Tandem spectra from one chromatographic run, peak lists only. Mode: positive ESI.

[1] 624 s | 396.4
61.1	15.61
86.1	20.81
102.1	23.43
109.1	21.94
156.1	15.99
172.2	44.24
224.2	16.72
260.1	17.85
266.3	15.25
284.3	32.71
284.3	21.56
394.2	17.10
396.4	100.00
396.5	20.45

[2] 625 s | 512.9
159.0	69.34
226.9	79.05
242.9	64.50
243.9	90.33
271.0	70.95
281.9	77.44
309.0	91.94
311.1	80.66
380.9	100.00
381.3	85.50
382.9	67.72
510.3	90.33
510.9	72.56
511.3	66.11

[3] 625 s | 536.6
81.0	6.43
130.0	15.08
159.0	10.16
256.3	23.49
270.3	5.49
284.3	10.28
285.3	6.31
302.0	5.49
332.1	5.84
369.2	5.49
464.1	5.49
534.8	7.95
536.6	100.00
536.7	5.73

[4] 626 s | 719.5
159.0	27.73
227.0	47.97
265.2	34.11
373.5	27.17
444.9	30.64
448.8	28.32
466.9	55.47
484.3	28.32
488.8	39.31
517.3	28.32
540.8	56.05
557.7	30.64
614.3	31.79
719.4	100.00

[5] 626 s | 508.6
153.1	20.09
159.0	19.60
217.1	20.09
243.3	19.60
256.9	20.59
281.9	26.46
284.3	21.08
325.1	25.00
371.2	40.19
505.3	23.54
506.6	22.06
508.3	26.95
508.5	100.00
508.6	20.09

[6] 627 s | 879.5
147.0	37.50
227.0	70.85
469.2	36.11
480.6	66.65
481.6	45.14
698.7	36.11
753.8	36.11
769.8	40.97
786.7	40.97
811.5	100.00
812.5	89.60
813.5	38.89
877.7	36.82
879.5	40.28

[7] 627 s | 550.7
138.5	12.46
168.0	15.01
218.9	15.65
256.3	24.60
279.0	13.10
298.3	14.70
300.9	14.06
323.9	12.78
450.9	12.46
519.3	13.10
548.2	12.78
548.4	14.70
550.6	100.00
550.7	13.73

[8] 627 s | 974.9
216.9	46.80
227.0	100.00
296.4	46.80
362.9	46.80
430.8	56.40
430.9	63.82
566.9	53.17
634.9	59.57
770.8	55.32
778.8	51.07
787.2	53.17
817.8	50.00
861.7	52.15
872.8	48.93

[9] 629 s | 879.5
159.0	25.49
215.1	23.50
250.3	29.00
269.0	22.00
357.2	25.00
469.9	31.01
471.9	23.00
480.5	100.00
481.5	25.49
663.3	24.00
775.1	24.50
780.7	24.50
811.4	30.00
812.5	34.50

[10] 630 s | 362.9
103.0	42.53
157.0	45.68
159.0	100.00
159.0	37.79
160.0	31.49
179.1	31.49
181.0	39.38
227.0	41.72
227.9	32.28
228.0	39.38
266.3	32.28
303.2	34.64
361.2	44.09
363.1	32.28

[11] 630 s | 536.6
130.0	8.73
159.0	7.84
198.0	8.20
240.9	8.02
253.1	9.45
256.3	16.04
270.3	12.12
270.3	8.20
284.3	14.26
284.3	8.02
347.2	7.84
534.6	9.63
536.6	100.00
536.7	8.38

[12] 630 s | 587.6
108.0	24.11
159.0	16.60
227.0	19.37
227.0	17.40
298.9	18.97
322.9	19.37
340.1	18.58
475.1	18.18
484.2	19.37
502.9	22.13
525.3	17.79
554.4	18.18
584.4	20.56
587.5	100.00

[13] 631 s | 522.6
156.1	7.53
201.2	9.20
228.2	6.85
282.3	7.86
284.3	8.36
310.9	8.20
434.8	7.03
453.3	8.70
454.3	8.70
481.3	7.03
519.6	7.19
522.3	10.03
522.6	100.00
522.7	11.37

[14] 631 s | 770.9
119.1	20.37
123.0	21.51
156.4	17.36
184.1	27.17
227.0	100.00
239.3	22.64
294.4	20.37
362.9	92.09
430.4	18.12
430.9	47.17
498.9	17.74
539.8	19.25
657.7	21.13
767.7	18.12

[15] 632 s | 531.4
109.1	33.54
130.0	31.10
156.1	36.60
159.0	28.66
230.9	38.40
301.0	25.00
333.2	25.00
342.3	28.05
342.9	29.88
343.3	33.54
371.2	30.49
497.3	27.44
531.4	100.00
531.5	42.07

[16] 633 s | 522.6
122.1	7.92
256.9	7.20
271.3	7.20
271.8	6.77
322.9	13.26
386.2	13.68
424.9	6.92
455.0	6.77
466.2	8.07
519.6	7.50
520.5	7.64
520.6	8.07
522.6	100.00
522.7	7.64

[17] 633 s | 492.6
102.3	17.13
221.1	16.10
222.9	25.34
240.9	46.92
242.3	32.89
252.3	21.23
256.3	16.44
270.3	17.81
301.2	16.78
310.9	16.44
320.9	18.84
329.9	16.10
490.3	29.79
492.5	100.00

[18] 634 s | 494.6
105.1	12.40
109.1	14.88
129.1	13.50
159.0	25.61
227.0	21.77
240.3	22.60
242.3	15.98
256.3	15.98
268.3	15.70
270.3	23.14
424.8	17.36
492.5	14.05
492.5	61.72
494.6	100.00

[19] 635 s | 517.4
62.3	44.36
104.1	40.84
108.0	37.33
110.1	35.21
123.1	30.98
139.1	30.98
223.2	37.33
243.9	42.26
270.3	31.69
343.8	36.62
385.2	33.11
517.3	100.00
517.4	88.72
517.5	33.81

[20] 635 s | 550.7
123.0	21.64
150.1	12.44
172.1	11.44
237.1	11.94
254.3	13.43
268.1	13.93
270.3	11.69
298.9	11.44
313.2	13.93
366.9	11.94
464.5	13.93
529.0	11.69
548.6	14.43
550.6	100.00

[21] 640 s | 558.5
135.1	10.58
222.9	10.58
227.0	13.61
240.9	14.37
249.1	12.10
308.9	21.17
312.9	13.61
330.9	22.12
398.9	13.23
501.5	10.21
555.5	10.77
555.6	9.64
558.5	100.00
558.6	21.74

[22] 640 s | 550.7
111.1	23.85
227.0	19.26
266.0	20.18
298.9	20.18
313.2	33.03
313.2	33.94
321.5	20.64
367.0	19.73
397.1	22.47
457.8	23.85
547.9	25.68
548.5	20.64
550.6	100.00
550.7	20.64

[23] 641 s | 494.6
74.4	5.33
148.1	5.43
159.0	17.00
214.2	4.92
227.0	7.17
242.3	11.78
324.4	5.12
359.2	5.02
435.6	6.56
492.5	31.57
492.6	7.48
494.6	100.00
494.6	11.17
494.8	6.05

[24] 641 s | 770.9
51.8	20.00
160.0	21.51
216.9	21.13
227.0	100.00
294.9	56.59
361.3	19.62
362.9	69.82
398.9	19.25
415.2	19.25
430.9	38.50
430.9	57.37
498.9	39.23
567.0	18.87
603.8	22.27

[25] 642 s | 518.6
159.0	25.25
177.2	23.23
227.0	31.82
242.1	26.26
270.3	23.23
322.9	22.72
332.2	26.26
381.3	25.25
449.2	25.25
518.3	39.89
518.4	35.36
518.6	100.00
518.7	23.23
518.9	26.77

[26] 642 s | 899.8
135.0	33.33
162.1	35.72
227.0	100.00
339.3	34.91
379.9	44.43
420.9	46.02
494.1	44.43
579.5	33.33
625.1	34.13
650.7	39.67
676.8	32.54
762.7	44.43
809.7	45.24
899.7	51.61

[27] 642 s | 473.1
89.3	25.15
135.0	29.15
159.0	28.00
160.0	35.42
172.1	100.00
247.1	28.00
271.0	26.29
376.0	24.57
470.3	25.15
471.1	32.01
471.3	32.01
471.3	61.13
473.3	25.15
473.4	47.44

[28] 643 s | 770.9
226.9	100.00
294.9	29.25
295.0	18.03
355.5	18.71
362.9	73.14
363.0	17.35
363.9	18.03
368.9	19.04
430.9	42.50
431.9	20.41
569.9	15.99
577.8	17.69
651.7	17.35
702.7	15.99

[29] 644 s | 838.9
78.2	14.17
136.8	13.33
223.1	14.44
226.9	35.01
294.9	23.06
362.9	71.92
363.0	15.00
430.9	100.00
438.3	15.83
498.9	31.67
554.3	14.17
691.3	13.06
705.8	13.33
726.8	16.39

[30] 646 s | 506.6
85.7	21.36
94.1	20.08
130.0	24.35
240.9	22.64
256.3	29.91
322.9	20.08
324.3	24.78
371.2	28.20
371.2	20.51
372.2	21.79
488.5	21.36
503.4	20.08
504.5	29.91
506.6	100.00

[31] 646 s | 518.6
114.9	20.32
123.1	20.32
159.0	21.14
181.2	17.88
222.2	21.55
278.9	20.32
411.1	18.70
485.4	26.83
516.5	17.48
518.3	21.55
518.4	23.57
518.4	25.20
518.6	100.00
518.9	18.70

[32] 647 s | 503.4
105.8	33.54
131.0	35.57
153.1	30.20
156.1	34.89
209.4	31.54
230.9	54.35
300.9	44.97
322.9	56.40
346.8	38.92
371.2	49.00
501.4	49.66
501.4	31.54
503.3	100.00
503.5	39.60

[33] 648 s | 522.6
91.0	15.61
165.0	12.92
165.2	14.71
182.0	13.82
322.9	12.61
403.2	16.21
412.8	13.51
483.3	14.42
499.8	13.21
519.3	12.92
519.6	22.22
519.8	13.21
520.6	21.33
522.6	100.00

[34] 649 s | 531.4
133.1	38.40
164.9	43.75
216.9	48.22
249.1	44.65
256.3	40.19
353.3	39.28
423.2	46.44
470.4	44.65
482.4	41.97
496.3	47.31
498.3	43.75
529.5	62.50
531.4	100.00
531.6	63.38

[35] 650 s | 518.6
96.9	25.00
108.0	29.54
109.1	36.35
159.0	28.41
218.9	27.27
250.3	28.41
298.9	24.43
312.9	28.97
414.3	27.84
450.3	25.00
516.4	28.41
516.5	26.70
518.4	29.54
518.6	100.00

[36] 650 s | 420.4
125.4	24.87
130.0	24.34
159.0	23.80
185.7	21.17
197.2	25.93
227.0	39.16
232.9	22.75
289.2	25.39
300.9	26.98
348.9	26.46
350.3	22.75
418.4	44.97
420.3	44.97
420.4	100.00

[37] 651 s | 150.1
62.4	37.06
65.4	39.65
70.1	33.62
107.1	38.79
108.1	38.79
117.1	40.53
120.1	37.94
121.1	50.00
133.1	38.79
134.1	100.00
135.1	55.18
136.1	44.82
137.1	32.76
150.1	45.68

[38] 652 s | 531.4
151.1	24.89
175.3	19.41
207.1	20.68
227.0	22.79
230.9	18.57
277.9	24.05
281.1	21.94
496.4	18.57
499.4	26.17
500.4	21.94
529.4	27.00
531.4	100.00
531.5	18.14
531.5	46.00

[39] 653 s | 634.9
82.2	6.00
159.0	13.07
181.7	5.15
211.1	5.28
227.0	100.00
282.2	5.87
294.9	6.84
314.9	5.51
362.9	12.47
421.2	5.28
464.3	5.28
472.8	5.51
494.6	5.28
632.3	6.48

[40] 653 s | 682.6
227.0	63.62
271.0	42.43
356.4	42.43
397.3	46.46
407.0	54.54
431.8	42.43
469.3	55.57
504.9	44.43
545.4	44.43
573.9	46.46
620.4	43.43
666.7	46.46
670.2	50.49
682.6	100.00

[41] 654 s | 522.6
123.1	18.44
125.1	14.12
223.1	13.83
236.1	12.68
256.3	12.39
257.3	12.10
270.3	25.66
459.4	11.82
480.1	12.39
519.6	25.07
520.6	23.63
522.3	15.27
522.6	100.00
523.0	12.96

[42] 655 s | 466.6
123.0	26.78
129.1	19.29
198.0	31.49
199.0	17.32
200.2	19.69
242.3	18.12
341.9	18.90
351.2	16.54
357.1	20.08
399.2	16.14
409.4	15.36
416.2	16.54
466.3	19.29
466.5	100.00

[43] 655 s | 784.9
66.7	29.05
184.1	25.71
227.0	100.00
305.0	29.05
341.2	27.37
397.2	26.81
422.9	32.40
448.1	29.61
459.9	34.64
534.8	31.84
573.5	25.71
579.0	26.25
594.8	37.43
633.8	25.71

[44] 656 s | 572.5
122.1	19.29
130.0	25.12
159.0	18.38
165.1	21.08
325.9	19.73
346.9	21.52
362.9	21.52
371.2	26.46
390.9	32.28
412.9	20.18
569.3	30.93
569.6	21.52
570.5	26.46
572.5	100.00

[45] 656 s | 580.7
159.0	36.79
227.0	37.26
242.9	31.59
243.9	34.91
254.3	86.82
282.3	100.00
283.3	68.41
298.3	30.66
308.9	53.32
376.9	27.83
380.9	32.54
492.6	39.16
511.6	33.01
580.6	44.34

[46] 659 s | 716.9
58.4	47.46
68.5	45.75
227.0	100.00
243.9	42.38
310.0	42.38
378.9	41.53
393.2	44.92
398.9	57.62
420.9	68.65
444.9	50.83
485.8	46.61
495.6	42.38
496.6	40.67
584.3	39.82

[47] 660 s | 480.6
111.0	13.64
200.2	15.91
201.2	14.21
228.2	13.35
230.3	11.93
230.9	11.65
251.1	12.21
256.3	11.93
273.2	15.62
280.1	12.21
282.3	11.65
322.9	11.93
454.4	11.65
480.5	100.00

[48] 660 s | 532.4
124.1	34.16
164.1	30.49
180.2	28.05
227.0	100.00
243.9	26.83
245.2	36.60
493.4	29.27
500.8	34.16
518.5	27.44
529.5	45.12
532.4	57.32
532.4	52.44
532.4	41.46
532.5	35.38

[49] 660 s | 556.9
109.0	31.25
141.0	31.93
203.1	33.33
226.9	100.00
227.9	34.72
229.0	47.92
240.9	31.25
242.3	31.93
298.9	36.82
308.9	49.32
335.8	30.57
388.1	31.25
554.3	32.64
555.4	36.11

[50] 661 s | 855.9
198.0	45.53
216.9	43.75
227.0	100.00
325.1	41.97
325.1	41.06
351.1	43.75
361.2	43.75
447.9	50.88
494.5	63.38
624.8	50.00
625.8	42.85
630.3	41.97
692.8	50.00
709.9	46.44

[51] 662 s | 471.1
77.8	36.47
102.1	38.35
130.0	42.77
134.1	32.71
135.0	40.26
158.0	32.08
170.8	28.93
172.1	100.00
173.1	29.57
174.1	38.99
270.0	27.66
402.8	27.05
424.8	27.05
469.3	36.47

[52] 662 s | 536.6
95.1	7.45
105.1	8.29
159.0	11.00
180.2	9.81
226.9	8.63
256.3	7.45
263.1	9.64
266.0	11.68
268.3	8.29
299.3	7.28
314.1	7.45
322.9	7.10
491.5	7.28
536.6	100.00

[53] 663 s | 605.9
198.0	54.20
201.0	74.66
226.9	100.00
228.0	56.62
266.0	57.83
283.3	59.04
334.2	60.25
345.2	52.99
347.0	52.99
398.9	52.99
460.8	67.47
488.8	95.16
495.6	55.41
585.3	56.62

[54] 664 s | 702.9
123.4	8.63
159.0	33.59
227.0	100.00
228.0	8.63
299.3	9.94
337.1	8.63
362.9	27.39
386.7	10.50
419.3	10.32
430.8	8.63
430.9	24.21
494.6	15.38
495.6	15.20
702.5	9.75

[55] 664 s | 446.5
106.1	47.53
142.9	51.46
159.0	71.29
159.0	51.46
176.9	49.51
222.9	45.56
312.9	49.51
320.3	73.29
346.7	66.36
387.3	60.40
396.3	49.51
444.3	41.58
446.4	73.29
446.4	100.00

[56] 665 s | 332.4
88.5	48.34
91.1	43.95
105.0	34.06
130.0	76.90
159.1	51.66
186.2	45.04
198.9	37.35
235.1	40.65
240.3	51.66
241.3	51.66
301.2	32.96
313.1	38.45
332.1	36.25
332.4	100.00

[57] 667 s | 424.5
68.1	7.51
159.0	4.96
200.2	9.54
201.2	11.83
240.9	5.09
256.3	8.78
257.3	6.49
287.2	5.34
295.3	5.85
363.2	5.73
387.9	5.22
398.7	4.83
424.5	100.00
424.6	5.22

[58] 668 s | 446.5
85.0	75.32
129.0	66.21
165.1	64.95
184.1	67.53
188.5	62.32
193.1	66.21
194.2	75.32
240.9	67.53
286.3	62.32
308.4	66.21
361.4	68.84
398.3	64.95
443.3	62.32
446.4	100.00

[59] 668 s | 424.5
102.1	5.23
115.0	5.33
134.5	5.63
168.5	5.13
172.2	4.73
200.2	9.66
201.2	8.45
222.9	7.34
240.9	13.48
256.3	8.65
263.6	4.73
284.3	5.43
335.1	5.23
424.5	100.00

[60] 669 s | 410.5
50.4	35.25
72.7	34.52
107.1	25.17
140.1	33.11
158.2	100.00
172.2	28.78
183.7	25.17
205.0	31.67
236.1	30.22
294.2	39.58
344.1	34.52
351.2	28.05
373.2	40.28
410.4	47.49

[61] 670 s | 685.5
91.0	22.33
227.0	61.38
420.9	26.05
432.9	23.25
483.2	22.33
494.6	33.96
495.6	21.40
675.8	33.03
683.4	34.89
683.4	22.33
683.5	30.69
683.7	23.72
685.4	54.88
685.4	100.00

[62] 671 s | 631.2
55.8	13.76
90.4	11.11
159.0	20.63
201.8	13.76
227.0	100.00
227.0	10.85
228.0	10.85
294.9	17.99
362.9	22.75
410.2	12.17
458.8	14.03
628.4	11.38
629.5	11.38
631.1	23.01

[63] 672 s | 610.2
147.1	41.80
221.1	31.42
226.9	22.85
239.1	25.71
269.0	23.57
270.9	19.64
281.0	36.79
282.1	30.71
299.1	27.86
355.1	100.00
356.1	48.22
402.0	22.14
473.9	20.00
607.6	20.36

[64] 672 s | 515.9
157.1	39.99
159.0	100.00
165.1	41.06
240.9	51.56
245.1	47.36
378.3	42.11
379.7	56.84
380.9	42.11
381.2	49.46
400.4	47.36
429.3	45.26
446.4	41.06
452.8	42.11
471.4	51.56

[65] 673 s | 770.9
122.8	9.72
132.1	9.92
159.0	14.88
175.9	10.12
184.1	18.65
227.0	100.00
295.0	9.92
362.9	48.41
363.0	10.71
430.9	26.59
451.2	10.91
494.6	10.12
498.9	10.52
555.8	10.12

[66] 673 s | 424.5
122.2	23.61
142.2	24.84
151.0	22.36
154.2	27.32
172.2	29.81
172.2	22.36
200.2	34.79
222.9	34.79
223.9	25.46
243.0	27.32
256.3	23.61
262.9	24.84
357.2	34.79
424.4	100.00

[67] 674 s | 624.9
123.0	35.89
146.2	36.74
159.0	100.00
216.9	66.65
218.9	46.14
227.0	79.49
227.0	47.00
229.0	36.74
284.9	43.58
309.9	38.45
386.3	35.89
421.0	38.45
608.3	35.03
622.4	65.82

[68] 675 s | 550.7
220.1	20.19
243.9	25.49
248.9	20.19
276.9	20.19
277.0	24.04
277.1	19.71
278.9	19.71
298.9	23.07
313.2	24.04
534.5	20.68
548.4	35.11
548.6	21.15
550.6	100.00
550.7	31.25

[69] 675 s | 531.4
119.1	40.60
177.1	41.58
185.8	48.51
314.9	46.53
329.3	55.47
388.2	39.60
498.8	57.42
500.4	44.56
515.4	40.60
528.3	43.55
528.4	43.55
529.2	43.55
529.3	78.22
531.4	100.00

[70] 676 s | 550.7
156.1	20.28
232.6	25.68
293.2	19.37
298.9	20.28
317.9	19.82
450.8	22.07
480.3	20.28
482.8	21.17
483.3	19.37
548.3	20.28
548.6	22.52
548.6	33.33
550.4	25.22
550.6	100.00

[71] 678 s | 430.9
91.0	10.52
115.1	8.04
133.0	9.28
157.0	8.25
159.0	100.00
160.0	11.34
161.0	11.34
203.6	7.84
226.9	36.69
311.3	8.45
317.2	7.84
373.2	8.66
429.3	8.04
429.4	10.72

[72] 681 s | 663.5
266.0	17.52
430.9	26.44
495.3	82.81
495.3	21.97
496.3	21.02
496.3	23.57
551.3	100.00
552.3	30.25
552.3	48.10
554.3	21.34
607.4	54.79
608.4	45.21
661.5	20.39
663.5	24.52

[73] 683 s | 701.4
226.7	10.57
227.0	100.00
228.0	10.57
294.9	18.49
308.9	12.19
362.9	20.32
430.9	12.60
521.2	22.56
523.2	10.77
567.8	11.18
699.9	10.36
701.4	27.64
701.5	12.19
701.5	12.60

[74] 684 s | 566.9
91.0	9.69
159.0	58.35
161.0	19.57
176.0	10.08
218.1	10.47
227.0	100.00
229.0	12.79
268.3	10.47
282.3	13.95
284.3	16.09
296.0	10.08
314.9	12.40
390.9	15.11
567.3	17.05

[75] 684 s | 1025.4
56.4	10.89
159.0	10.44
227.0	100.00
228.9	10.89
357.2	10.89
361.1	9.78
361.2	14.66
362.9	26.22
363.2	9.78
364.3	10.67
365.2	11.11
476.4	10.22
517.1	10.44
636.3	10.22

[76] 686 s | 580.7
175.0	26.51
227.0	29.76
227.0	34.42
254.3	100.00
255.3	44.19
268.3	46.04
282.3	93.02
283.3	39.99
308.9	33.50
312.9	48.83
492.5	28.37
493.5	30.69
510.5	26.98
510.6	27.44

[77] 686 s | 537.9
119.0	41.46
130.0	41.46
159.0	45.95
188.1	40.53
222.0	40.53
226.9	81.95
230.9	46.85
266.0	100.00
282.3	45.95
356.9	40.53
362.9	40.53
521.6	43.26
535.3	41.46
537.6	68.46

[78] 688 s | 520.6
123.0	16.30
123.1	16.66
128.4	19.63
185.6	17.41
269.9	18.15
315.2	17.41
363.3	17.77
382.3	19.26
412.8	17.04
451.3	18.52
488.3	20.00
518.6	17.41
520.6	100.00
520.7	28.88

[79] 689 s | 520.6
100.0	22.63
189.3	20.58
227.0	18.52
231.8	18.93
233.2	18.52
255.3	18.10
271.3	19.34
272.3	20.17
315.1	19.34
426.4	19.34
518.4	29.22
518.8	24.28
520.6	100.00
520.7	18.93

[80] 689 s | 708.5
93.8	25.00
169.0	27.66
227.0	100.00
297.0	30.32
415.9	25.54
430.9	26.59
508.2	28.20
510.6	28.20
551.3	31.37
607.4	37.23
607.4	28.20
608.4	27.66
663.5	60.11
705.5	36.18

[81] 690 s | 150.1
93.1	28.17
106.0	33.11
106.1	35.91
107.1	26.76
119.1	41.55
120.1	64.06
120.1	34.50
121.1	42.26
132.1	33.81
133.1	36.62
134.1	100.00
134.1	38.72
135.1	66.89
148.1	27.47

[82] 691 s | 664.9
91.0	38.94
159.0	96.19
172.1	36.65
174.4	35.89
227.0	100.00
242.9	39.70
266.0	37.40
431.4	39.70
469.8	42.75
494.6	37.40
495.3	35.11
551.3	37.40
607.4	35.11
662.5	45.04

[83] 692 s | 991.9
227.0	56.40
332.3	41.87
408.3	46.14
446.9	36.74
494.6	85.45
495.6	100.00
515.9	40.16
584.9	37.60
587.9	40.16
651.9	66.65
684.8	35.89
751.2	41.87
884.8	45.29
925.6	42.72

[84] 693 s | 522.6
213.2	17.22
227.1	17.91
268.3	17.91
270.3	26.68
271.3	18.92
283.3	20.61
385.2	30.74
386.2	16.55
519.3	20.95
519.4	20.28
520.6	100.00
520.7	18.24
522.6	78.37
522.7	19.59

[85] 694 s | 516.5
108.0	41.60
130.2	35.21
159.0	100.00
168.2	34.40
174.9	32.01
188.1	36.01
227.0	49.61
231.1	32.79
250.2	43.99
270.3	31.20
322.9	34.40
398.9	39.21
474.3	33.59
516.5	48.00

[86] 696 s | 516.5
107.0	61.04
159.0	98.29
161.0	86.43
161.1	72.90
230.9	72.90
256.3	89.84
357.1	79.64
369.2	72.90
381.3	72.90
391.2	66.11
458.8	62.70
469.4	100.00
486.3	76.27
516.5	100.00

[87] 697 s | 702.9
71.2	9.44
84.3	9.25
91.0	12.26
159.0	16.98
221.1	10.19
227.0	100.00
228.0	9.63
266.0	10.00
294.9	21.13
362.9	46.04
363.0	10.57
402.3	9.63
430.9	26.98
494.6	12.83

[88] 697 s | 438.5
147.0	18.84
187.2	24.16
214.2	17.87
230.0	18.84
243.3	19.81
262.9	18.84
270.3	18.84
284.9	33.33
297.8	18.84
334.8	17.87
371.2	20.78
372.2	38.65
419.4	22.22
438.5	100.00

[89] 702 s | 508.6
80.2	41.50
123.1	29.93
228.2	32.64
240.3	36.74
256.3	31.98
261.1	29.93
303.1	28.56
371.2	29.25
399.2	32.64
446.0	36.74
506.3	34.01
506.5	30.62
506.6	51.71
508.6	100.00

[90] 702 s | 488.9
119.1	46.83
156.1	41.26
159.0	50.00
216.9	33.33
226.9	100.00
228.0	31.74
256.0	35.72
308.9	50.78
312.9	38.89
353.0	38.09
487.3	60.30
487.4	38.89
488.8	53.96
489.3	52.39

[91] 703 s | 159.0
91.0	12.59
103.1	27.15
131.1	17.22
131.1	15.89
145.1	8.61
145.1	26.49
146.1	100.00

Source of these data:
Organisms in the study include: Acropora yongei, Pocillopora damicornis, Bryopsis, Halimeda
MS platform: maXis
Method: maXis instrument
Title: coral-algae laboratory interaction experiments
Keywords: coral, algae
